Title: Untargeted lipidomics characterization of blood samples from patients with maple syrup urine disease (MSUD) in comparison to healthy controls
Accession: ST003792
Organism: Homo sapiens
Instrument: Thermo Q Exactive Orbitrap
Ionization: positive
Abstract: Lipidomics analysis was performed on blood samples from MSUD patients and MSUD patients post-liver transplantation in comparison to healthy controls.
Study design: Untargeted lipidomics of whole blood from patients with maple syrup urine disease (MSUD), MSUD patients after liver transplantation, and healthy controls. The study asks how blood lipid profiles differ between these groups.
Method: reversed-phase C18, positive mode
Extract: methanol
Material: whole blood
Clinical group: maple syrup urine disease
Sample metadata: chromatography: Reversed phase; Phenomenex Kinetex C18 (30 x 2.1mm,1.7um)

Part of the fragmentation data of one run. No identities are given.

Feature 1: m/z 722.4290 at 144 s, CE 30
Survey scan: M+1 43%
mz_values: [60.0817, 91.5528, 102.1282]
intensity_values: [4, 2, 100]

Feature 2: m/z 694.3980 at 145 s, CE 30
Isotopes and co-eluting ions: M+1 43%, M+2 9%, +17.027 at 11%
mz_values: [74.0972, 621.3041]
intensity_values: [100, 2]

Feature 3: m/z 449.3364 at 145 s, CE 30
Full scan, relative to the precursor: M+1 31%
mz_values: [59.0614, 130.9827, 169.2087]
intensity_values: [100, 3, 2]

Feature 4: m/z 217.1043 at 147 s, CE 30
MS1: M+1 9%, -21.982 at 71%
mz_values: [76.4837, 83.5553, 91.5506, 91.5569, 114.0921, 182.8531, 217.1049]
intensity_values: [5, 4, 18, 11, 6, 4, 100]

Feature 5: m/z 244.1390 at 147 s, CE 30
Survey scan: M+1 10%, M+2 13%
mz_values: [101.0089, 119.0192, 124.0243, 137.0298, 142.0347, 160.0452, 161.0658, 179.0760, 206.0789]
intensity_values: [31, 100, 6, 29, 52, 19, 85, 66, 7]

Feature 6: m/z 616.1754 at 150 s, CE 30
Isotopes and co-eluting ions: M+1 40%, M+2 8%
mz_values: [84.0391, 150.1382, 419.0925, 546.1353, 557.1612, 616.1749]
intensity_values: [28, 32, 36, 38, 79, 100]

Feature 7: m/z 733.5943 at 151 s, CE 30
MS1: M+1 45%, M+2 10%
mz_values: [60.0815, 86.0971, 184.0733, 607.8525]
intensity_values: [2, 6, 100, 3]

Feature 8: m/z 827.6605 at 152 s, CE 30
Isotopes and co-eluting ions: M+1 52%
mz_values: [74.0969, 86.0970, 124.9994, 184.0732, 185.0762, 328.7656, 375.3719]
intensity_values: [2, 5, 2, 100, 6, 2, 2]

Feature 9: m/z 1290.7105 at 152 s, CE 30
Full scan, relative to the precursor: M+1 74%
mz_values: [89.0387, 616.1741, 759.9676, 797.9576, 817.8841, 882.9951, 970.8891, 984.0227]
intensity_values: [9, 100, 12, 12, 11, 11, 11, 10]

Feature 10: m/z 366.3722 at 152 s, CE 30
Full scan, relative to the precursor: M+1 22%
mz_values: [90.0156, 260.2710, 284.2944, 366.3718]
intensity_values: [14, 15, 85, 100]

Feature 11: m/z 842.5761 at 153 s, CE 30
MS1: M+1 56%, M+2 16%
mz_values: [59.0613, 184.0740]
intensity_values: [100, 4]

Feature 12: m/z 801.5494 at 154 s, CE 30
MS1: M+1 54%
mz_values: [184.0732, 219.1741]
intensity_values: [7, 100]

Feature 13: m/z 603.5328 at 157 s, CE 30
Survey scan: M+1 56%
mz_values: [57.0708, 67.0550, 71.0865, 81.0705, 83.0863, 95.0863, 109.1012, 123.1175, 136.1649, 161.9887, 336.4131, 405.9148, 453.8263, 603.5319]
intensity_values: [55, 63, 75, 93, 32, 86, 50, 35, 32, 38, 44, 46, 38, 100]

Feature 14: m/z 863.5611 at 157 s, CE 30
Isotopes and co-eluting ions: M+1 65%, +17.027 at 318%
mz_values: [69.9777, 81.0704, 85.1016, 132.1370, 180.0079, 184.0729, 394.3878, 572.4206, 603.5264, 625.6110, 713.7004, 813.9028]
intensity_values: [47, 55, 63, 58, 54, 68, 58, 67, 100, 56, 59, 62]

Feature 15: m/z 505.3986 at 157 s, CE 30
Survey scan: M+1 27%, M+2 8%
mz_values: [51.2128, 57.0225, 59.0614, 62.1435, 70.8010, 91.5514, 92.2546, 99.2635, 100.6634, 134.1897, 166.5448]
intensity_values: [4, 3, 100, 3, 4, 11, 5, 4, 4, 4, 4]

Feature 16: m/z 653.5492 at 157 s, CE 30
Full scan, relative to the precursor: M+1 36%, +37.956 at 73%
mz_values: [57.0708, 79.0549, 94.0401, 95.0860, 119.0858, 501.1862]
intensity_values: [88, 82, 89, 97, 94, 100]

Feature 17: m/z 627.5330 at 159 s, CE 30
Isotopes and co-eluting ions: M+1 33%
mz_values: [76.0776, 115.8971, 145.0840, 159.8115, 403.6801]
intensity_values: [84, 82, 100, 81, 95]

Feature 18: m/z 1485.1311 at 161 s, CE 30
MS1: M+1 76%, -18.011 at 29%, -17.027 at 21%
mz_values: [124.9999, 184.0732, 782.5642]
intensity_values: [5, 100, 2]

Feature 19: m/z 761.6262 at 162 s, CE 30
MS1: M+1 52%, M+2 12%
mz_values: [86.0972, 120.8455, 176.0481, 184.0732, 292.7283, 322.1495]
intensity_values: [6, 2, 3, 100, 3, 3]

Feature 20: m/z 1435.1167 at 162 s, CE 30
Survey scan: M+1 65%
mz_values: [124.9996, 184.0732, 185.0769]
intensity_values: [5, 100, 2]

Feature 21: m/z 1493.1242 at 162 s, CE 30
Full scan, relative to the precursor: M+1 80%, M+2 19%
mz_values: [125.0001, 184.0732]
intensity_values: [5, 100]

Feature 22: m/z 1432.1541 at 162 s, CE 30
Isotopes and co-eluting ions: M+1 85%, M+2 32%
mz_values: [125.0000, 135.1143, 184.0732, 1328.2535]
intensity_values: [5, 3, 100, 4]

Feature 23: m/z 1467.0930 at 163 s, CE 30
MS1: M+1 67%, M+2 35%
mz_values: [125.0000, 126.9923, 159.8142, 184.0732, 185.0763, 186.0781, 186.1497, 309.7745, 493.4066, 526.0058, 1394.2112]
intensity_values: [4, 3, 3, 100, 9, 4, 3, 3, 3, 4, 4]

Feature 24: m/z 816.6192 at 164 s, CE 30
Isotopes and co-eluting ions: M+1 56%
mz_values: [86.0971, 125.0001, 184.0733, 631.5640]
intensity_values: [5, 2, 100, 2]

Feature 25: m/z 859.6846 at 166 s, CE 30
mz_values: [62.0063, 86.0971, 163.0205, 184.0733, 266.9062, 699.1185]
intensity_values: [2, 5, 3, 100, 3, 3]

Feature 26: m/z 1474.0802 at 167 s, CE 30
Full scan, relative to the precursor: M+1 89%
mz_values: [124.9999, 184.0733, 758.5656]
intensity_values: [3, 100, 4]

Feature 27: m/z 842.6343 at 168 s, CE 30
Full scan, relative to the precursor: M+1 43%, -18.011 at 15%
mz_values: [86.0972, 102.1279, 184.0733]
intensity_values: [4, 2, 100]

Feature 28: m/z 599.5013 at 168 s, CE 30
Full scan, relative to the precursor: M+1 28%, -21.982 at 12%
mz_values: [57.0707, 62.0646, 67.0553, 69.0705, 71.0866, 81.0707, 95.0862, 179.0616, 219.8882, 313.2749, 582.7849]
intensity_values: [55, 41, 47, 54, 54, 53, 56, 64, 59, 100, 64]

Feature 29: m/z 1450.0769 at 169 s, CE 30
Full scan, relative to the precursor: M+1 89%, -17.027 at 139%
mz_values: [125.0004, 184.0732, 185.0762, 734.5656]
intensity_values: [4, 100, 2, 6]

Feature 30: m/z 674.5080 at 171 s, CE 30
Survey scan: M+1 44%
mz_values: [64.9707, 213.8492, 218.1907, 261.2457, 291.0991, 311.2595]
intensity_values: [52, 52, 53, 66, 59, 100]

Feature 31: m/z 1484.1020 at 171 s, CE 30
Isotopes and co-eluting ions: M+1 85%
mz_values: [125.0000, 184.0733, 760.5846]
intensity_values: [5, 100, 4]

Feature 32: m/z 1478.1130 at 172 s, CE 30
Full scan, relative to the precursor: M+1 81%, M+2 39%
mz_values: [125.0001, 184.0733, 760.5836]
intensity_values: [5, 100, 4]

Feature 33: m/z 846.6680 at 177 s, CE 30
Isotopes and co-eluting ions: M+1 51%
mz_values: [86.0972, 184.0734, 788.6093]
intensity_values: [5, 100, 2]

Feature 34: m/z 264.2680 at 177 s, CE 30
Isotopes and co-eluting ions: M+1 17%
mz_values: [77.0276, 166.9934, 172.1149, 264.2665]
intensity_values: [48, 37, 66, 100]

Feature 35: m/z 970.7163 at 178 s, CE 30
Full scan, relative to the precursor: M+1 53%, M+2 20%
mz_values: [101.9943, 159.1892, 229.8130, 252.2688, 254.7248, 262.2525, 264.2420, 264.2685, 282.2794, 517.8636, 628.5989]
intensity_values: [4, 5, 5, 13, 5, 33, 9, 100, 13, 5, 14]

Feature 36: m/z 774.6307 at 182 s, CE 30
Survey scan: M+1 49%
mz_values: [86.0972, 125.0000, 184.0733, 185.0769]
intensity_values: [6, 2, 100, 3]

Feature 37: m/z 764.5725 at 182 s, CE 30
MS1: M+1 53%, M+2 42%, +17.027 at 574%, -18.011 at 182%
mz_values: [60.0817, 102.1283, 184.0731]
intensity_values: [4, 100, 10]

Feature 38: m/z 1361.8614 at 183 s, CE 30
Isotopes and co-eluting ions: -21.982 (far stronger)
mz_values: [301.7627, 337.9444, 392.9639, 511.8826, 576.5471, 996.7362, 1158.7466, 1266.2809, 1361.8615]
intensity_values: [10, 9, 10, 11, 9, 50, 14, 12, 100]

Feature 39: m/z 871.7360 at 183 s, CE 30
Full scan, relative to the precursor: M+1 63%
mz_values: [86.0972, 124.9998, 184.0734]
intensity_values: [6, 3, 100]

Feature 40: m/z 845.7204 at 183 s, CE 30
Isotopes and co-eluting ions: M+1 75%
mz_values: [86.0971, 184.0735, 409.8186, 493.3499, 839.0968]
intensity_values: [5, 100, 2, 2, 2]

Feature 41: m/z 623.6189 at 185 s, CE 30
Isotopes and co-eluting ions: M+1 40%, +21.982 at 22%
mz_values: [59.0614]
intensity_values: [100]

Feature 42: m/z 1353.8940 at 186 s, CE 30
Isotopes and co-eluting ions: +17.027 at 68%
mz_values: [100.0579, 118.8671, 126.0550, 144.0661, 157.0558, 184.0730, 204.0870, 252.2677, 259.8252, 264.2692, 278.2848, 278.3220, 311.9467, 356.0645, 363.1458, 397.9737, 464.4731, 548.8549, 646.6458, 1207.1875]
intensity_values: [11, 12, 24, 14, 12, 18, 47, 19, 13, 100, 47, 11, 12, 14, 12, 14, 13, 13, 39, 16]

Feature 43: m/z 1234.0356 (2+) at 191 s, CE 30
mz_values: [184.0732, 197.5571, 198.0889, 384.4607, 654.6165, 655.6271, 716.2656, 778.6091, 779.6198, 827.1880, 837.6803, 981.7526, 1200.6136, 1246.7683, 1296.7971, 2084.7451]
intensity_values: [100, 6, 7, 8, 28, 12, 11, 23, 17, 13, 22, 11, 10, 10, 10, 12]

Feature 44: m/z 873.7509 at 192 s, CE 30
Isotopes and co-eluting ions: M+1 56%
mz_values: [86.0971, 184.0733, 577.8677]
intensity_values: [4, 100, 2]

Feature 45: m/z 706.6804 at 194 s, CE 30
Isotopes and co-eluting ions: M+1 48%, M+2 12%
mz_values: [59.0614]
intensity_values: [100]

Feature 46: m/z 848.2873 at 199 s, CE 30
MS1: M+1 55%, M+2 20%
mz_values: [73.0477, 91.0580, 149.0453, 150.0459, 167.0554, 168.0559, 169.0523, 184.0731, 185.0767, 221.0833, 222.0834, 225.0430, 226.0430, 227.0209, 227.0409, 239.0949, 240.0958, 241.0924, 295.1032, 296.1049, 297.1019, 299.0619, 300.0623, 301.0596, 313.1130, 355.0683, 369.1205, 371.1193]
intensity_values: [16, 20, 19, 3, 42, 7, 5, 17, 4, 13, 4, 64, 17, 5, 17, 100, 30, 22, 12, 4, 6, 36, 16, 17, 6, 4, 4, 3]

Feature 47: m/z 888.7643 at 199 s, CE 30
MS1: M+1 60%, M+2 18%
mz_values: [67.0551, 69.0706, 81.0706, 83.0862, 93.0706, 95.0861, 109.1019, 121.1017, 123.1173, 158.0631, 161.1324, 184.0726, 204.1544, 219.0064, 243.2101, 256.1572, 261.2210, 464.4274, 575.5015, 855.4133]
intensity_values: [52, 43, 66, 41, 61, 68, 71, 35, 59, 33, 47, 97, 43, 36, 45, 43, 67, 51, 100, 39]

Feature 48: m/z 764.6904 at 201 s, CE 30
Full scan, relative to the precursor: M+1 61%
mz_values: [60.0818, 102.1283, 388.0221]
intensity_values: [2, 100, 2]

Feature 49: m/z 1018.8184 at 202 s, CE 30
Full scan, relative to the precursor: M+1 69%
mz_values: [87.9591, 104.0106, 310.3132, 359.7137, 604.9662, 673.6611]
intensity_values: [41, 56, 100, 47, 63, 53]

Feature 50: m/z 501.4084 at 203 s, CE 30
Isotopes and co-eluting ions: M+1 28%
mz_values: [54.5555, 55.1012, 56.2837, 75.6246, 88.1128, 91.5541, 102.1283, 265.4814, 448.6354]
intensity_values: [5, 6, 6, 5, 100, 41, 92, 7, 7]

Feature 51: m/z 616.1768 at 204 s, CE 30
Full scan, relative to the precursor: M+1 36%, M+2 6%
mz_values: [89.0599, 241.1343, 354.9799, 441.4916, 557.1572]
intensity_values: [74, 73, 78, 68, 100]
